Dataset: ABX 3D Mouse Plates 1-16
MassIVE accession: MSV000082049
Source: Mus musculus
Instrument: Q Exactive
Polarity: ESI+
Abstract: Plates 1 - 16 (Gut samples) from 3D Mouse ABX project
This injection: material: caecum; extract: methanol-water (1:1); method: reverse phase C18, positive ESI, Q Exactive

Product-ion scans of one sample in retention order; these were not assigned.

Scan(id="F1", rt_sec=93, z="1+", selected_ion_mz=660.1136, mz_values=[238.038, 246.009, 264.018, 282.029, 283.032, 453.061, 454.063, 471.074], intensity_values=[11, 6, 89, 100, 5, 81, 5, 6])

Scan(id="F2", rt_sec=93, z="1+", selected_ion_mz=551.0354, mz_values=[70.066, 84.081, 120.081, 129.103, 213.189, 234.036, 234.059, 238.039, 246.008, 256.050, 264.018, 282.028, 307.314, 453.061, 454.064], intensity_values=[5, 4, 5, 4, 4, 4, 4, 6, 7, 5, 100, 100, 4, 77, 13])

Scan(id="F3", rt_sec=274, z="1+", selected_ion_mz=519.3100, mz_values=[86.096, 148.004, 447.293, 448.298, 519.314], intensity_values=[3, 7, 94, 10, 100])

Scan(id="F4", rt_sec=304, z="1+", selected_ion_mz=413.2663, mz_values=[105.070, 138.834, 148.113, 160.969, 201.816, 393.263, 395.298, 413.264], intensity_values=[6, 6, 6, 6, 7, 6, 11, 100])

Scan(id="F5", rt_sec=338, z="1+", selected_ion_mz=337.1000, mz_values=[109.102, 163.201, 317.665, 318.985, 319.241], intensity_values=[72, 85, 82, 82, 100])

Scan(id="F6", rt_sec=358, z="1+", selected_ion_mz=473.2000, mz_values=[71.882, 93.070, 136.932, 154.942, 172.953, 190.962, 210.968, 228.979, 319.195, 337.206, 345.419, 455.185, 473.198], intensity_values=[3, 4, 6, 23, 31, 5, 20, 20, 24, 25, 4, 30, 100])

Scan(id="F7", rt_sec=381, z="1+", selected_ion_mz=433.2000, mz_values=[102.926, 136.931, 154.942, 172.952, 190.963, 192.958, 210.968, 228.978, 415.194, 433.203], intensity_values=[3, 12, 33, 90, 25, 8, 13, 8, 10, 100])

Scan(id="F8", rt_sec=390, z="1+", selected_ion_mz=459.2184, mz_values=[136.931, 154.942, 172.953, 190.963, 192.958, 195.968, 210.968, 212.983, 228.979, 417.239, 441.208, 459.218], intensity_values=[12, 34, 96, 30, 4, 3, 13, 5, 10, 4, 36, 100])

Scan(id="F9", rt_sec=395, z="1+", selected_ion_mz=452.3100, mz_values=[84.081, 115.037, 155.011, 280.300, 281.304, 298.311, 299.314, 434.304, 452.315], intensity_values=[10, 10, 9, 100, 13, 42, 4, 19, 21])

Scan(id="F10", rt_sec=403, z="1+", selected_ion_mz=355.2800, mz_values=[55.055, 67.055, 91.057, 105.029, 113.964, 227.938, 308.901, 355.283], intensity_values=[9, 7, 10, 9, 12, 9, 34, 100])

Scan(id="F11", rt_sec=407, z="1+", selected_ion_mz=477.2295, mz_values=[85.029, 136.931, 154.942, 155.011, 172.952, 190.963, 192.957, 210.968, 228.979, 246.989, 306.316, 324.326, 341.237, 421.203, 459.222, 477.230], intensity_values=[7, 12, 40, 4, 95, 27, 4, 45, 49, 8, 10, 6, 9, 4, 12, 100])

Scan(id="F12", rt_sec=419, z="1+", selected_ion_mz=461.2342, mz_values=[66.937, 136.931, 154.942, 172.953, 190.963, 192.956, 210.968, 228.979, 331.100, 443.226, 461.236], intensity_values=[5, 11, 28, 87, 21, 7, 13, 7, 6, 9, 100])

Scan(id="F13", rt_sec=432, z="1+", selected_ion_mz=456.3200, mz_values=[115.037, 191.008, 321.241, 321.277, 456.321], intensity_values=[6, 1, 2, 46, 100])

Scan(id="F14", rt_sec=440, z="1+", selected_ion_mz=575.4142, mz_values=[56.511, 63.422, 69.241, 76.225, 104.107, 163.700, 184.074, 273.538, 575.415], intensity_values=[1, 2, 2, 2, 8, 2, 12, 2, 100])

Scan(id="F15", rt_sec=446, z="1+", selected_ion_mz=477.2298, mz_values=[52.915, 62.982, 80.077, 120.931, 154.942, 172.953, 182.974, 200.984, 210.969, 218.995, 238.999, 257.010, 325.313, 369.754, 382.148, 420.063, 445.212, 449.199, 450.973, 459.213, 477.234], intensity_values=[4, 7, 4, 5, 7, 22, 9, 100, 8, 49, 10, 20, 5, 5, 5, 6, 9, 22, 6, 7, 30])

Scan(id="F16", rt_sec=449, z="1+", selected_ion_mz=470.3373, mz_values=[90.977, 213.089, 321.277, 322.280, 470.338], intensity_values=[2, 3, 53, 2, 100])

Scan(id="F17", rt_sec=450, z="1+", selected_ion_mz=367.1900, mz_values=[116.972, 116.985, 123.122, 131.001, 138.055, 143.001, 145.016, 155.037, 157.016, 157.976, 158.995, 167.038, 170.995, 173.011, 174.990, 177.006, 179.069, 179.842, 181.052, 185.011, 187.026, 189.006, 191.021, 195.067, 199.027, 203.021, 213.042, 249.214, 269.077, 285.137, 303.147, 304.149, 321.158, 328.864, 339.170, 344.171], intensity_values=[46, 20, 4, 20, 6, 6, 19, 5, 16, 4, 29, 8, 5, 57, 62, 44, 5, 5, 10, 18, 10, 78, 23, 5, 8, 9, 6, 5, 5, 9, 100, 5, 70, 5, 10, 6])

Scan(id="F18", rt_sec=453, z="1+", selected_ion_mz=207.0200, mz_values=[115.964, 116.972, 133.975, 156.991, 165.991, 184.002], intensity_values=[100, 5, 37, 5, 7, 11])

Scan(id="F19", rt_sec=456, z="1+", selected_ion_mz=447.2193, mz_values=[81.070, 98.984, 134.981, 155.011, 168.957, 183.042, 184.073, 186.968, 204.979, 379.363], intensity_values=[3, 33, 4, 76, 4, 100, 4, 44, 12, 3])

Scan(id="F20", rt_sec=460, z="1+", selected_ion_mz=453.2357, mz_values=[62.982, 124.938, 156.964, 196.995, 421.210, 422.213, 453.236], intensity_values=[38, 22, 31, 7, 69, 5, 100])

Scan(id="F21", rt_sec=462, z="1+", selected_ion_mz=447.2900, mz_values=[98.984, 155.011, 168.958, 183.042, 186.968, 204.979, 299.235], intensity_values=[37, 87, 6, 100, 22, 8, 4])

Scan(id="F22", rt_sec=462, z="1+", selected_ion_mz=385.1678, mz_values=[131.001, 140.985, 143.000, 155.000, 157.016, 167.000, 169.016, 170.995, 174.990, 177.021, 181.016, 183.032, 185.011, 186.990, 189.006, 190.999, 191.037, 193.016, 195.032, 197.011, 201.006, 203.021, 205.015, 207.032, 209.011, 211.027, 215.021, 217.053, 223.027, 231.032, 235.027, 237.042, 249.043, 275.059, 277.073, 385.168], intensity_values=[16, 30, 19, 21, 14, 20, 23, 22, 46, 14, 12, 14, 21, 14, 100, 13, 12, 10, 11, 13, 11, 21, 17, 10, 20, 23, 24, 9, 20, 10, 12, 14, 10, 9, 9, 72])

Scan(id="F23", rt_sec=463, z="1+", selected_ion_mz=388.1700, mz_values=[132.996, 142.980, 144.996, 156.996, 159.012, 168.996, 171.012, 172.991, 176.986, 179.017, 183.012, 184.991, 185.027, 187.007, 188.985, 191.001, 192.003, 192.996, 195.011, 199.007, 201.023, 203.001, 205.016, 207.011, 209.028, 211.006, 213.022, 217.016, 219.013, 221.027, 225.023, 227.038, 237.023, 239.038, 251.039, 388.167], intensity_values=[15, 33, 19, 23, 15, 23, 24, 19, 50, 11, 13, 6, 11, 23, 16, 100, 6, 18, 6, 14, 10, 6, 23, 17, 12, 23, 21, 19, 11, 10, 18, 5, 10, 11, 9, 22])

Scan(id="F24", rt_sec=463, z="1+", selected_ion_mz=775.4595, mz_values=[59.050, 168.958, 186.968, 204.979, 212.985, 224.984, 242.995, 272.702, 341.751, 367.195, 415.197, 433.202, 447.220, 465.230], intensity_values=[7, 24, 100, 30, 5, 22, 16, 4, 4, 6, 4, 17, 75, 9])

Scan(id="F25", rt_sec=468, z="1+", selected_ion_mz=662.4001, mz_values=[55.935, 59.050, 72.937, 90.948, 93.909, 107.950, 125.961, 136.956, 155.987, 165.972, 179.987, 183.010, 183.981, 207.012, 221.027, 222.033, 227.036, 239.037, 240.057, 242.076, 301.086, 340.150, 351.431, 358.159, 359.167, 472.792], intensity_values=[25, 7, 6, 7, 5, 7, 6, 5, 6, 20, 6, 6, 18, 5, 6, 9, 6, 30, 6, 6, 6, 6, 5, 40, 100, 5])

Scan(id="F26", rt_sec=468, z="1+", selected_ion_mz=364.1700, mz_values=[132.996, 142.980, 144.996, 155.016, 156.996, 159.012, 168.996, 171.011, 172.991, 173.027, 176.986, 179.016, 181.032, 183.011, 184.991, 185.027, 187.006, 191.001, 192.997, 193.032, 201.022, 203.001, 205.017, 209.064, 211.006, 213.023, 217.016, 225.022, 227.038, 231.033, 232.036, 237.022, 251.038, 265.053, 267.070, 364.165], intensity_values=[62, 56, 40, 23, 46, 58, 40, 71, 22, 23, 75, 26, 22, 33, 24, 34, 65, 100, 21, 28, 28, 47, 45, 21, 25, 53, 24, 51, 44, 100, 21, 21, 22, 25, 27, 42])

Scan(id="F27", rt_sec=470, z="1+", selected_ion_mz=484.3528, mz_values=[62.982, 206.078, 321.277, 349.212, 437.205, 443.121, 484.352], intensity_values=[8, 5, 56, 8, 9, 7, 100])

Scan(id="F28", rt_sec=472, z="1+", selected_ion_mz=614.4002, mz_values=[55.935, 72.938, 90.948, 151.977, 165.971, 183.982, 238.066, 255.068, 275.073, 277.088, 278.097, 289.089, 291.104, 295.099, 330.127, 332.141, 334.159, 335.165], intensity_values=[9, 7, 9, 9, 9, 8, 3, 7, 16, 16, 15, 6, 7, 6, 5, 15, 100, 13])

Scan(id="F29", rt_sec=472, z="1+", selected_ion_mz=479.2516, mz_values=[62.982, 124.938, 156.964, 196.995, 315.231, 447.225, 448.228, 468.022, 479.252], intensity_values=[42, 24, 32, 9, 6, 59, 3, 2, 100])

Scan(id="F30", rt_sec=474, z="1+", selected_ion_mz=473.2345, mz_values=[90.977, 97.085, 154.941, 168.957, 172.952, 186.968, 204.979, 440.170, 441.210, 459.222, 467.971, 473.239], intensity_values=[16, 3, 4, 24, 5, 100, 38, 3, 5, 15, 3, 25])

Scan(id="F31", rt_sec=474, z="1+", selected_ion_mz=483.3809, mz_values=[51.911, 62.982, 85.029, 124.938, 170.979, 187.038, 254.262, 312.271, 321.279, 341.307, 437.207, 453.373, 483.385], intensity_values=[3, 16, 7, 7, 13, 3, 4, 4, 4, 5, 18, 7, 100])

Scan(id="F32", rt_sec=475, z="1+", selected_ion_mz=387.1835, mz_values=[116.984, 131.000, 140.985, 143.000, 155.000, 157.016, 165.021, 169.016, 170.996, 171.031, 174.990, 177.021, 183.032, 185.011, 186.990, 189.006, 191.001, 191.038, 195.032, 199.027, 201.006, 203.022, 205.016, 209.011, 211.026, 213.023, 213.043, 215.021, 215.038, 225.042, 231.069, 239.058, 253.075, 263.057, 379.159, 387.185], intensity_values=[6, 16, 18, 19, 17, 15, 5, 15, 19, 5, 68, 6, 10, 19, 6, 100, 12, 5, 6, 26, 7, 27, 6, 6, 13, 5, 11, 13, 5, 6, 11, 21, 7, 5, 6, 55])

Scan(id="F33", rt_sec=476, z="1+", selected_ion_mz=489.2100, mz_values=[60.077, 76.009, 79.023, 95.049, 168.958, 184.930, 186.968, 196.919, 201.944, 202.940, 204.978, 222.947, 240.956, 276.001, 381.249, 433.181, 447.219, 489.206], intensity_values=[5, 6, 6, 22, 10, 23, 62, 7, 12, 100, 15, 11, 48, 7, 7, 46, 15, 26])

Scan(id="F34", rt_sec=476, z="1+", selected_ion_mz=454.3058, mz_values=[62.982, 90.104, 104.046, 124.938, 156.964, 158.034, 165.090, 196.996, 313.272, 319.261, 319.956, 421.211, 422.214, 423.223, 454.305], intensity_values=[24, 1, 1, 12, 17, 10, 2, 2, 2, 17, 1, 23, 11, 6, 100])

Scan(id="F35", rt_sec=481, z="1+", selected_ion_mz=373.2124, mz_values=[55.926, 55.935, 75.047, 123.044, 199.192, 254.738, 255.069, 264.077, 277.088, 278.098, 332.143, 334.160, 335.167], intensity_values=[5, 8, 5, 12, 7, 8, 8, 7, 13, 7, 7, 100, 99])

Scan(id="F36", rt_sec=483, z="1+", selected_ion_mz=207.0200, mz_values=[115.964, 116.972, 133.975, 156.991, 165.991, 184.002], intensity_values=[100, 5, 39, 6, 6, 10])

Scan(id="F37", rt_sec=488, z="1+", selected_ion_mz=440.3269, mz_values=[83.086, 113.000, 158.034, 278.156, 305.280, 310.271, 440.327], intensity_values=[2, 10, 18, 2, 7, 2, 100])

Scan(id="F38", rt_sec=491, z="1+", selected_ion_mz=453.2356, mz_values=[58.029, 62.982, 118.983, 124.938, 156.964, 233.895, 234.035, 402.124, 421.210, 453.237], intensity_values=[3, 33, 4, 24, 35, 3, 3, 4, 57, 100])

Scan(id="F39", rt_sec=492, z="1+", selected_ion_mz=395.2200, mz_values=[116.972, 116.985, 131.000, 140.000, 143.000, 145.016, 153.021, 157.016, 158.995, 159.032, 167.037, 169.053, 170.995, 171.032, 173.011, 174.990, 177.006, 181.052, 185.011, 185.047, 187.027, 189.006, 191.022, 195.068, 199.027, 201.042, 203.022, 209.084, 213.042, 217.037, 313.167, 331.178, 332.181, 349.189, 354.195, 367.200], intensity_values=[40, 23, 23, 10, 14, 19, 7, 13, 33, 6, 12, 7, 19, 7, 64, 76, 47, 18, 22, 8, 22, 80, 22, 15, 15, 7, 24, 20, 11, 9, 36, 100, 7, 55, 9, 14])

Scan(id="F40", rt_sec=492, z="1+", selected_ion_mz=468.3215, mz_values=[113.000, 172.049, 173.057, 184.075, 213.089, 319.261, 320.264, 468.321], intensity_values=[1, 6, 1, 1, 4, 18, 3, 100])
